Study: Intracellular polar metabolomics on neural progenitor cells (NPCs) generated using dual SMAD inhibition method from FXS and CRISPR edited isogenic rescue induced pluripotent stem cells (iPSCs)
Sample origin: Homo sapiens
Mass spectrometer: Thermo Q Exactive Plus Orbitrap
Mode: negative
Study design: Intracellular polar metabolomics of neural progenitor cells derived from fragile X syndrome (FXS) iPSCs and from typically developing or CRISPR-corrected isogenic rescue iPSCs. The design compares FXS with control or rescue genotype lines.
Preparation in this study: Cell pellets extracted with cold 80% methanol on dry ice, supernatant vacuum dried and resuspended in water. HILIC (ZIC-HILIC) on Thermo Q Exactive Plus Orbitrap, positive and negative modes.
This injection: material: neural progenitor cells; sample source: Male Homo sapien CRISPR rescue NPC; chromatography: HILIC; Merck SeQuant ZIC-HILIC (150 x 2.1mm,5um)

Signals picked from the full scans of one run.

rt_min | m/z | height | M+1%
12.16 | 146.054 | 1.4e5 | -
12.16 | 191.057 | 1.4e5 | -
12.16 | 156.056 | 1.4e5 | -
12.16 | 203.093 | 1.4e5 | -
12.16 | 199.073 | 1.4e5 | -
12.16 | 135.019 | 1.4e5 | -
12.16 | 96.055 | 1.3e5 | -
12.16 | 158.035 | 1.3e5 | -
12.16 | 89.013 | 1.2e5 | -
12.16 | 170.046 | 1.2e5 | -
12.16 | 203.057 | 1.2e5 | -
12.16 | 191.093 | 1.2e5 | -
12.16 | 177.041 | 1.1e5 | -
12.16 | 204.088 | 1.1e5 | -
12.16 | 169.051 | 1.1e5 | -
12.16 | 165.077 | 1.1e5 | -
12.16 | 109.003 | 9.8e4 | -
12.16 | 149.035 | 9.8e4 | -
12.16 | 155.045 | 8.8e4 | -
12.16 | 310.903 | 7.9e4 | -
12.16 | 126.018 | 7.0e4 | -
12.16 | 178.072 | 6.8e4 | -
12.16 | 118.950 | 6.3e4 | -
12.16 | 149.071 | 6.2e4 | -
12.16 | 115.050 | 6.2e4 | -
12.17 | 236.910 | 4.0e5 | -
12.17 | 564.833 | 6.2e4 | 36
12.19 | 254.921 | 3.5e5 | -
12.19 | 426.890 | 2.2e5 | 21
12.19 | 174.937 | 9.2e4 | -
12.19 | 163.049 | 6.5e4 | -
12.19 | 339.200 | 3.5e5 | 22
12.19 | 296.877 | 1.1e5 | -
12.21 | 313.891 | 5.9e5 | 11
12.21 | 235.913 | 5.9e5 | -
12.21 | 408.879 | 5.4e5 | -
12.21 | 314.888 | 3.5e5 | -
12.21 | 232.925 | 2.7e5 | -
12.21 | 486.856 | 2.0e5 | -
12.21 | 109.941 | 1.8e5 | -
12.21 | 295.880 | 1.7e5 | -
12.21 | 208.934 | 1.5e5 | -
12.21 | 138.940 | 7.6e4 | -
12.22 | 485.200 | 7.3e4 | 20
12.24 | 254.928 | 1.1e5 | -
12.24 | 155.946 | 9.9e4 | -
12.24 | 210.931 | 7.0e4 | -
12.24 | 136.942 | 6.7e4 | -
12.24 | 348.912 | 3.6e5 | -
12.26 | 484.880 | 2.4e5 | -
12.26 | 407.902 | 2.0e5 | 40
12.26 | 432.825 | 1.5e5 | -
12.26 | 236.917 | 1.2e5 | -
12.26 | 170.942 | 1.0e5 | -
12.26 | 292.892 | 9.8e4 | -
12.26 | 181.050 | 6.6e4 | -
12.26 | 153.055 | 6.4e4 | -
12.29 | 80.964 | 5.4e5 | -
12.29 | 111.936 | 7.4e4 | -
12.29 | 111.044 | 6.5e4 | -
12.29 | 485.880 | 6.4e4 | -
12.31 | 94.977 | 1.3e5 | -
12.31 | 118.021 | 6.9e4 | -
12.33 | 378.068 | 1.3e5 | 13
12.36 | 103.002 | 6.1e4 | -
12.38 | 94.976 | 1.2e5 | -
12.41 | 80.964 | 5.5e5 | -
12.43 | 519.962 | 2.6e5 | 25
12.43 | 478.006 | 1.2e5 | 10
12.43 | 136.039 | 7.4e4 | -
12.43 | 424.037 | 3.0e5 | -
12.43 | 459.996 | 1.9e5 | -
12.43 | 363.021 | 8.2e4 | -
12.45 | 320.248 | 8.0e4 | -
12.45 | 114.027 | 7.7e4 | -
12.45 | 76.003 | 7.5e4 | -
12.45 | 109.003 | 6.4e4 | -
12.45 | 152.926 | 6.1e4 | -
12.48 | 323.070 | 1.6e5 | -
12.48 | 320.008 | 7.5e4 | -
12.48 | 100.003 | 6.8e4 | -
12.48 | 104.024 | 6.6e4 | -
12.48 | 102.026 | 6.2e4 | -
12.48 | 320.032 | 7.9e4 | -
12.48 | 632.239 | 6.5e4 | 35
12.48 | 302.024 | 6.2e4 | -
12.48 | 646.255 | 6.2e4 | 38
12.50 | 342.044 | 4.1e5 | 13
12.50 | 172.061 | 3.5e5 | -
12.50 | 145.097 | 3.2e5 | -
12.50 | 209.009 | 3.1e5 | -
12.50 | 159.527 | 2.9e5 | -
12.50 | 302.034 | 2.5e5 | 12
12.50 | 165.018 | 2.2e5 | -
12.50 | 89.013 | 1.2e5 | -
12.50 | 132.019 | 1.1e5 | -
12.50 | 328.048 | 1.0e5 | 13
12.50 | 137.046 | 9.4e4 | -
12.50 | 169.051 | 9.1e4 | -
12.50 | 75.513 | 8.7e4 | -
12.50 | 149.035 | 8.3e4 | -
12.50 | 381.032 | 8.2e4 | -
12.50 | 162.030 | 8.0e4 | -
12.50 | 151.061 | 7.8e4 | -
12.50 | 135.019 | 7.8e4 | -
12.50 | 155.045 | 7.4e4 | -
12.50 | 154.061 | 6.9e4 | -
12.50 | 172.051 | 6.8e4 | -
12.50 | 118.003 | 6.7e4 | -
12.50 | 142.040 | 6.6e4 | -
12.50 | 137.071 | 6.5e4 | -
12.50 | 176.082 | 6.4e4 | -
12.50 | 203.093 | 6.3e4 | -
12.50 | 185.046 | 6.1e4 | -
12.51 | 641.133 | 5.3e5 | 28
12.51 | 442.988 | 2.4e5 | -
12.51 | 649.119 | 1.2e5 | 25
12.51 | 423.040 | 8.1e4 | -
12.53 | 196.061 | 5.3e5 | 11
12.53 | 418.041 | 1.7e5 | 13
12.53 | 80.016 | 1.4e5 | -
12.53 | 462.004 | 7.3e4 | 16
12.53 | 163.049 | 6.1e4 | -
12.53 | 362.019 | 6.2e5 | -
12.53 | 663.116 | 1.9e5 | 25
12.53 | 321.057 | 1.0e5 | -
12.55 | 380.029 | 5.5e5 | -
12.55 | 419.988 | 2.0e5 | 21
12.55 | 152.071 | 7.8e4 | -
12.56 | 440.022 | 1.6e5 | 13
12.58 | 128.526 | 1.1e5 | -
12.58 | 132.037 | 9.3e4 | -
12.60 | 80.964 | 5.8e5 | -
12.60 | 320.026 | 7.7e4 | -
12.60 | 91.039 | 7.0e4 | -
12.62 | 94.971 | 6.9e4 | -
12.67 | 484.026 | 9.4e4 | -
12.68 | 579.992 | 1.6e5 | 26
12.70 | 502.014 | 4.6e5 | 22
12.70 | 501.018 | 1.2e5 | -
12.72 | 74.992 | 1.4e5 | -
12.74 | 94.982 | 1.2e5 | -
12.74 | 150.041 | 6.8e4 | -
12.79 | 117.054 | 7.3e4 | -
12.82 | 109.003 | 7.7e4 | -
12.84 | 133.051 | 5.4e5 | -
12.84 | 236.903 | 4.0e5 | -
12.84 | 191.093 | 1.0e5 | -
12.84 | 138.055 | 8.1e4 | -
12.84 | 103.002 | 7.0e4 | -
12.84 | 154.061 | 6.6e4 | -
12.84 | 167.057 | 6.6e4 | -
12.84 | 84.019 | 6.4e4 | -
12.84 | 192.911 | 6.1e4 | -
12.86 | 296.870 | 1.4e5 | -
12.89 | 314.880 | 4.4e5 | -
12.89 | 194.946 | 3.8e5 | -
12.89 | 374.846 | 1.7e5 | -
12.89 | 158.126 | 6.7e4 | -
12.91 | 135.970 | 7.8e4 | -
12.91 | 152.926 | 6.4e4 | -
12.94 | 134.041 | 7.5e4 | -
12.94 | 124.006 | 7.1e4 | -
12.94 | 141.066 | 6.9e4 | -
12.94 | 130.035 | 6.5e4 | -
12.96 | 133.051 | 4.9e5 | -
12.96 | 196.894 | 1.5e5 | -
12.96 | 158.071 | 1.0e5 | -
12.96 | 155.035 | 1.0e5 | -
12.96 | 162.030 | 9.7e4 | -
12.96 | 172.051 | 9.3e4 | -
12.96 | 218.068 | 7.6e4 | -
12.96 | 178.072 | 6.7e4 | -
12.96 | 94.971 | 6.2e4 | -
12.96 | 95.060 | 6.1e4 | -
12.99 | 203.093 | 1.0e5 | -
12.99 | 135.019 | 1.0e5 | -
12.99 | 199.073 | 9.2e4 | -
12.99 | 170.046 | 8.1e4 | -
12.99 | 176.082 | 7.8e4 | -
12.99 | 117.045 | 7.3e4 | -
13.01 | 131.081 | 2.8e5 | -
13.01 | 74.992 | 1.3e5 | -
13.01 | 163.049 | 6.6e4 | -
13.03 | 80.964 | 5.5e5 | -
13.03 | 147.030 | 1.4e5 | -
13.03 | 176.046 | 1.2e5 | -
13.03 | 135.066 | 1.2e5 | -
13.03 | 98.035 | 1.1e5 | -
13.03 | 153.030 | 9.6e4 | -
13.03 | 118.003 | 9.1e4 | -
13.03 | 123.030 | 8.3e4 | -
13.03 | 97.003 | 7.9e4 | -
13.03 | 115.014 | 7.4e4 | -
13.03 | 149.054 | 6.9e4 | -
13.03 | 115.050 | 6.5e4 | -
13.03 | 137.071 | 6.2e4 | -
13.03 | 226.942 | 6.2e4 | -
13.06 | 313.891 | 5.5e5 | -
13.06 | 254.991 | 1.9e5 | -
13.06 | 76.003 | 1.4e5 | -
13.06 | 151.061 | 8.5e4 | -
13.06 | 174.107 | 8.5e4 | -
13.08 | 133.050 | 4.4e5 | -
13.08 | 96.044 | 7.4e4 | -
13.08 | 100.003 | 7.3e4 | -
13.08 | 102.026 | 6.5e4 | -
13.11 | 165.066 | 6.2e4 | -
13.11 | 374.856 | 6.2e4 | -
13.13 | 175.946 | 3.5e5 | -
13.13 | 432.825 | 1.4e5 | -
13.13 | 156.935 | 1.1e5 | -
13.13 | 236.918 | 9.4e4 | -
13.13 | 141.066 | 6.9e4 | -
13.13 | 163.049 | 6.5e4 | -
13.13 | 196.928 | 6.2e4 | -
13.13 | 111.044 | 6.1e4 | -
13.18 | 94.976 | 1.3e5 | -
13.18 | 235.913 | 5.1e5 | -
13.20 | 254.928 | 1.0e5 | -
13.21 | 296.878 | 9.4e4 | -
13.23 | 176.950 | 1.0e5 | -
13.23 | 274.873 | 9.2e4 | -
13.23 | 314.896 | 6.1e4 | -
13.26 | 272.884 | 1.1e5 | -
13.27 | 195.905 | 2.0e5 | -
13.27 | 450.836 | 1.5e5 | -
13.27 | 146.054 | 1.2e5 | -
13.27 | 177.041 | 1.1e5 | -
13.27 | 98.035 | 1.1e5 | -
13.27 | 176.082 | 8.7e4 | -
13.27 | 118.021 | 7.5e4 | -
13.27 | 349.912 | 6.4e4 | -
13.30 | 133.050 | 4.9e5 | -
13.30 | 211.073 | 1.2e5 | -
13.30 | 142.040 | 1.1e5 | -
13.30 | 196.975 | 1.1e5 | -
13.30 | 147.030 | 1.1e5 | -
13.30 | 213.078 | 9.4e4 | -
13.30 | 185.046 | 9.3e4 | -
13.30 | 117.927 | 7.9e4 | -
13.30 | 170.046 | 7.1e4 | -
13.30 | 188.093 | 6.2e4 | -
13.30 | 153.055 | 6.2e4 | -
13.32 | 184.985 | 1.5e5 | -
13.32 | 192.911 | 6.5e4 | -
13.35 | 348.912 | 3.7e5 | -
13.35 | 486.857 | 1.8e5 | -
13.35 | 122.043 | 6.9e4 | -
13.35 | 170.081 | 6.2e4 | -
13.35 | 408.880 | 4.7e5 | -
13.37 | 96.959 | 5.8e5 | -
13.37 | 116.927 | 5.8e5 | -
13.37 | 88.987 | 1.0e5 | -
13.37 | 103.002 | 8.1e4 | -
13.37 | 118.003 | 6.6e4 | -
13.40 | 236.910 | 3.5e5 | -
13.40 | 426.890 | 2.0e5 | 25
13.40 | 468.846 | 1.7e5 | -
13.40 | 74.992 | 1.7e5 | -
13.40 | 486.876 | 1.1e5 | -
13.40 | 410.878 | 8.9e4 | -
13.40 | 175.024 | 6.3e4 | -
13.42 | 186.517 | 6.5e4 | -
13.42 | 167.057 | 6.1e4 | -
13.44 | 133.050 | 4.7e5 | -
13.44 | 253.924 | 4.6e5 | -
13.44 | 108.038 | 2.0e5 | -
13.44 | 332.898 | 1.6e5 | -
13.44 | 140.045 | 1.6e5 | -
13.44 | 504.868 | 1.2e5 | -
13.44 | 135.066 | 1.2e5 | -
13.44 | 132.019 | 1.1e5 | -
13.44 | 149.035 | 1.1e5 | -
13.44 | 84.019 | 1.0e5 | -
13.44 | 72.992 | 9.8e4 | -
13.44 | 97.003 | 8.6e4 | -
13.44 | 180.077 | 8.0e4 | -
13.44 | 149.054 | 7.5e4 | -
13.44 | 154.061 | 7.5e4 | -
13.44 | 141.029 | 7.2e4 | -
13.44 | 155.045 | 7.1e4 | -
13.47 | 94.003 | 2.0e5 | -
13.47 | 295.880 | 1.5e5 | -
13.47 | 79.029 | 8.1e4 | -
13.49 | 373.858 | 1.5e5 | -
13.49 | 114.932 | 1.5e5 | -
13.52 | 94.976 | 1.1e5 | -
13.54 | 449.106 | 5.0e5 | 19
13.54 | 133.050 | 4.3e5 | -
13.54 | 94.983 | 9.8e4 | -
13.56 | 169.051 | 1.1e5 | -
13.56 | 158.071 | 1.0e5 | -
13.56 | 215.093 | 6.5e4 | -
13.56 | 188.093 | 6.1e4 | -
13.59 | 254.921 | 3.2e5 | -
13.59 | 391.869 | 1.9e5 | -
13.61 | 162.030 | 8.9e4 | -
13.64 | 270.935 | 9.8e4 | -
13.64 | 212.057 | 7.0e4 | -
13.64 | 155.035 | 6.6e4 | -
13.64 | 111.044 | 6.3e4 | -
13.66 | 94.976 | 1.1e5 | -
13.66 | 190.061 | 6.3e4 | -
13.71 | 176.943 | 2.3e5 | -
13.71 | 94.983 | 1.3e5 | -
13.71 | 132.037 | 7.1e4 | -
13.73 | 133.050 | 4.9e5 | -
13.73 | 312.173 | 1.6e5 | -
13.73 | 147.030 | 1.2e5 | -
13.73 | 135.011 | 1.1e5 | -
13.73 | 409.879 | 1.0e5 | -
13.73 | 126.018 | 8.5e4 | -
13.73 | 97.003 | 7.3e4 | -
13.78 | 76.003 | 8.3e4 | -
13.78 | 91.039 | 6.8e4 | -
13.78 | 196.928 | 6.8e4 | -
13.81 | 314.888 | 3.4e5 | -
13.81 | 94.003 | 1.6e5 | -
13.81 | 94.976 | 1.3e5 | -
13.81 | 136.039 | 7.8e4 | -
13.81 | 134.041 | 7.2e4 | -
13.81 | 100.003 | 7.2e4 | -
13.81 | 179.034 | 7.1e4 | -
13.81 | 154.061 | 7.0e4 | -
13.81 | 155.045 | 6.8e4 | -
13.81 | 218.068 | 6.4e4 | -
13.85 | 174.961 | 6.4e4 | -
13.88 | 122.975 | 6.2e4 | -
13.90 | 185.154 | 7.6e4 | -
13.95 | 95.012 | 1.2e5 | -
13.95 | 150.041 | 8.1e4 | -
13.98 | 94.003 | 2.4e5 | -
13.98 | 147.030 | 1.2e5 | -
13.98 | 146.054 | 1.0e5 | -
13.98 | 76.003 | 9.5e4 | -
13.98 | 162.030 | 8.1e4 | -
13.98 | 79.029 | 7.7e4 | -
13.98 | 98.035 | 7.5e4 | -
13.98 | 94.040 | 7.3e4 | -
13.98 | 154.061 | 6.3e4 | -
14.00 | 133.050 | 4.6e5 | -
14.00 | 132.019 | 1.1e5 | -
14.00 | 204.088 | 9.9e4 | -
14.00 | 158.035 | 9.0e4 | -
14.00 | 172.051 | 8.7e4 | -
14.00 | 137.046 | 8.2e4 | -
14.00 | 100.003 | 8.0e4 | -
14.00 | 199.073 | 7.2e4 | -
14.00 | 170.046 | 7.0e4 | -
14.00 | 155.035 | 6.9e4 | -
14.00 | 141.029 | 6.8e4 | -
14.00 | 190.061 | 6.6e4 | -
14.02 | 135.019 | 1.1e5 | -
14.02 | 142.040 | 8.9e4 | -
14.02 | 218.068 | 8.4e4 | -
14.02 | 174.961 | 8.0e4 | -
14.02 | 123.030 | 6.5e4 | -
14.02 | 138.943 | 6.1e4 | -
14.05 | 84.019 | 8.1e4 | -
14.05 | 111.936 | 8.0e4 | -
14.05 | 97.003 | 7.4e4 | -
14.05 | 194.939 | 6.5e4 | -
14.05 | 111.044 | 6.4e4 | -
14.05 | 167.057 | 6.2e4 | -
14.07 | 139.937 | 2.5e5 | -
14.07 | 248.080 | 1.8e5 | -
14.10 | 153.055 | 6.5e4 | -
14.12 | 94.976 | 1.1e5 | -
14.17 | 141.937 | 7.4e4 | -
14.19 | 118.021 | 7.1e4 | -
14.22 | 74.992 | 1.6e5 | -
14.27 | 94.983 | 1.1e5 | -
14.31 | 335.063 | 7.5e4 | -
14.31 | 72.008 | 6.6e4 | -
14.34 | 133.051 | 4.4e5 | -
14.34 | 213.078 | 9.0e4 | -
14.34 | 162.030 | 8.8e4 | -
14.34 | 155.035 | 7.8e4 | -
14.34 | 155.045 | 7.5e4 | -
14.34 | 188.093 | 6.5e4 | -
14.36 | 115.050 | 6.1e4 | -
14.41 | 194.939 | 8.4e4 | -
14.41 | 152.926 | 6.1e4 | -
14.46 | 76.003 | 9.7e4 | -
14.46 | 72.992 | 8.7e4 | -
14.46 | 153.030 | 7.3e4 | -
14.46 | 154.050 | 6.4e4 | -
14.48 | 149.054 | 7.2e4 | -
14.51 | 133.051 | 4.9e5 | -
14.51 | 136.947 | 1.5e5 | -
14.51 | 147.030 | 1.4e5 | -
14.51 | 158.035 | 1.2e5 | -
14.51 | 176.046 | 1.2e5 | -
14.51 | 146.054 | 1.0e5 | -
14.51 | 158.071 | 9.1e4 | -
14.51 | 211.073 | 8.9e4 | -
14.51 | 118.003 | 7.6e4 | -
14.51 | 182.046 | 7.2e4 | -
14.51 | 189.041 | 6.1e4 | -
